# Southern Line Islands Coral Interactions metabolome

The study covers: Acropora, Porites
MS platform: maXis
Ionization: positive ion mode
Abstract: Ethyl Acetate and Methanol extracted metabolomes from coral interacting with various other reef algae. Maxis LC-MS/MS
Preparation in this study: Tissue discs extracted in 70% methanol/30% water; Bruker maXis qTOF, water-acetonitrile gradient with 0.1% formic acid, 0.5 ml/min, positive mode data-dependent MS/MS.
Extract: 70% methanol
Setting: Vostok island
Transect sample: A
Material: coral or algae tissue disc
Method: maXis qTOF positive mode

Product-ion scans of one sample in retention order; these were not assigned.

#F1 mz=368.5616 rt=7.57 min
MZ = [121.1448,131.1358,195.1948,273.2471,277.1898,287.8149,299.1767,305.2634,313.6811,360.9881]
intensity = [100,73,65,68,71,68,72,78,68,72]

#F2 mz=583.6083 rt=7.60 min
MZ = [145.1424,175.1977,244.2499,289.7904,303.3259,323.2324,350.3201,581.5219,581.6171,583.6091]
intensity = [38,31,29,30,46,29,30,32,30,100]

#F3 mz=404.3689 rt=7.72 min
MZ = [153.1474,165.0790,206.1328,263.1931,291.2419,317.3008,318.3267,325.2717,335.3226,336.3187]
intensity = [50,46,86,52,64,100,47,45,69,44]

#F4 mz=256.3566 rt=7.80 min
MZ = [117.1192,124.0518,128.1082,129.1150,130.1689,132.0103,133.1517,136.1102,165.1295,173.2011]
intensity = [65,61,100,55,67,62,72,55,56,56]

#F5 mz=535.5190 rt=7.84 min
MZ = [105.0930,136.1367,150.9988,217.2160,305.2808,333.2885,371.3587,507.4047,533.5364,533.5723]
intensity = [67,100,88,95,66,69,75,67,73,86]

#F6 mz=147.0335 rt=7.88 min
MZ = [105.9969,124.0086,124.1205,127.0134,132.0112,133.1250]
intensity = [38,37,38,32,57,100]

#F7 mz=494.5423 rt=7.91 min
MZ = [165.1218,167.1302,183.1286,185.1483,207.1384,219.1919,310.1481,323.2694,433.4082,435.4207]
intensity = [51,100,56,91,62,50,59,48,51,62]

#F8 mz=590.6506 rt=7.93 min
MZ = [115.1133,117.1354,118.1382,146.1610,166.1868,175.2003,262.2873,384.4729,534.5380,590.6548]
intensity = [70,55,79,59,100,80,58,56,98,55]

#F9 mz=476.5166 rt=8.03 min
MZ = [163.2040,221.2329,305.3587,343.3198,344.3226,347.3185,361.3375,362.3420,365.4444,376.3824]
intensity = [13,10,19,100,26,9,33,9,8,8]

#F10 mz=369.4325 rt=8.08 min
MZ = [138.1146,163.1226,175.1081,179.0388,198.0809,219.2095,236.2042,327.3356,367.3162,369.4310]
intensity = [20,18,22,18,21,19,22,53,23,100]

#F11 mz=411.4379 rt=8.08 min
MZ = [113.0409,148.1797,149.1529,181.1088,206.1312,237.2117,280.1071,327.3424,345.3566,353.2881]
intensity = [100,21,22,22,24,22,21,38,23,22]

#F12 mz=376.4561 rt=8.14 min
MZ = [119.1300,121.1120,121.1414,148.0319,149.1845,159.1707,217.1339,252.9175,309.0344,376.4539]
intensity = [43,38,44,38,45,42,38,54,55,100]

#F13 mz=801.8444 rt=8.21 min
MZ = [403.4277,404.4300,404.4652,420.4956,421.4098,421.4639,422.4121,423.4241,424.4240,425.4127]
intensity = [18,7,5,3,100,4,25,9,4,4]

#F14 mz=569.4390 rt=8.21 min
MZ = [116.1518,187.2106,234.2346,253.2500,280.2545,288.1459,317.2873,376.4478,395.9104,569.4425]
intensity = [43,45,84,45,100,44,44,64,46,46]

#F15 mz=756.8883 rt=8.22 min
MZ = [376.4552,377.4529,378.4636,403.4299,404.4329,411.3539,421.4173,422.4121,496.9579,529.3147]
intensity = [99,50,19,100,33,17,18,20,15,17]

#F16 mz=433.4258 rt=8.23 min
MZ = [121.1492,151.1358,202.1695,227.1068,232.2015,235.1805,241.2015,373.4521,387.4253,431.5103]
intensity = [52,42,43,52,45,41,43,65,44,100]

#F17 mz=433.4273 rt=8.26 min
MZ = [107.1229,135.0287,151.0624,192.1809,209.1946,228.9403,310.8145,321.3885,339.4100,431.5197]
intensity = [75,81,94,97,75,81,79,76,100,96]

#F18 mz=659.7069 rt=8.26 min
MZ = [117.1308,157.1597,186.1896,215.2204,335.3421,347.4193,351.3203,351.3493,549.1243,657.6251]
intensity = [39,52,100,54,42,34,49,80,31,58]

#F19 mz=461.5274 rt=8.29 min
MZ = [167.2052,174.1612,197.0997,241.1057,265.2099,375.3865,393.7430,441.5071,459.5148,461.5248]
intensity = [39,35,37,38,35,37,37,38,44,100]

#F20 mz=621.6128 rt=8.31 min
MZ = [335.3313,351.3515,457.4368,529.5208,562.5624,563.5547,603.5999,618.6210,619.6412,621.6208]
intensity = [43,39,28,33,29,68,34,56,29,100]

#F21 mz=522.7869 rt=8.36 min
MZ = [128.1533,192.2057,193.1523,221.2448,264.2141,277.0241,423.4395,455.4194,461.4545,522.7849]
intensity = [13,12,19,11,12,11,21,13,14,100]

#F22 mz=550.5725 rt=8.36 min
MZ = [217.2022,235.2152,258.2420,276.2586,336.3027,364.3162,377.3284,379.3745,437.3731,489.4963]
intensity = [74,63,87,90,61,57,100,48,60,66]

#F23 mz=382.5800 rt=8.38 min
MZ = [95.1177,96.8874,97.0973,109.1408,123.1224,155.0665,163.2065,173.0334,183.1638,232.2713]
intensity = [85,85,94,81,96,94,83,85,98,100]

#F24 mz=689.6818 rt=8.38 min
MZ = [123.1290,157.1556,293.2773,306.3354,307.2659,395.2690,629.6431,687.7119,687.7678,689.6804]
intensity = [27,27,26,28,28,27,55,35,29,100]

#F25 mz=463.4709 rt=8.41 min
MZ = [141.0471,197.0914,351.3087,351.3528,403.3408,443.5057,461.3830,461.4843,461.5305,463.4714]
intensity = [25,28,47,31,27,32,30,29,29,100]

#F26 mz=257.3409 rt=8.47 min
MZ = [95.1227,109.0646,109.1436,122.1379,125.0700,147.1359,149.1857,169.0858,217.2036,255.2876]
intensity = [100,47,48,53,62,51,52,52,54,48]

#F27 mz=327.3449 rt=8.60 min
MZ = [95.1204,137.0919,139.1646,143.1422,149.1821,150.1537,157.1032,168.1512,184.0674,199.1862]
intensity = [98,77,92,79,89,85,83,85,96,100]

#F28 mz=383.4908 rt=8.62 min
MZ = [78.0125,95.1185,109.1394,135.0070,151.0012,174.2006,188.2006,276.1634,295.2954,307.3605]
intensity = [47,42,100,47,38,42,51,40,63,41]

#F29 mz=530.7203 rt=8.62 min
MZ = [103.0927,161.1911,177.0521,205.1977,207.0352,221.0970,225.1552,251.2236,291.2628,530.7232]
intensity = [52,48,53,54,53,57,100,52,74,85]

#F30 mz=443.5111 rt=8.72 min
MZ = [121.1153,159.0251,177.1501,265.2485,351.4162,401.3831,440.8047,440.9301,441.5149,443.5098]
intensity = [14,12,15,14,12,13,15,12,100,40]
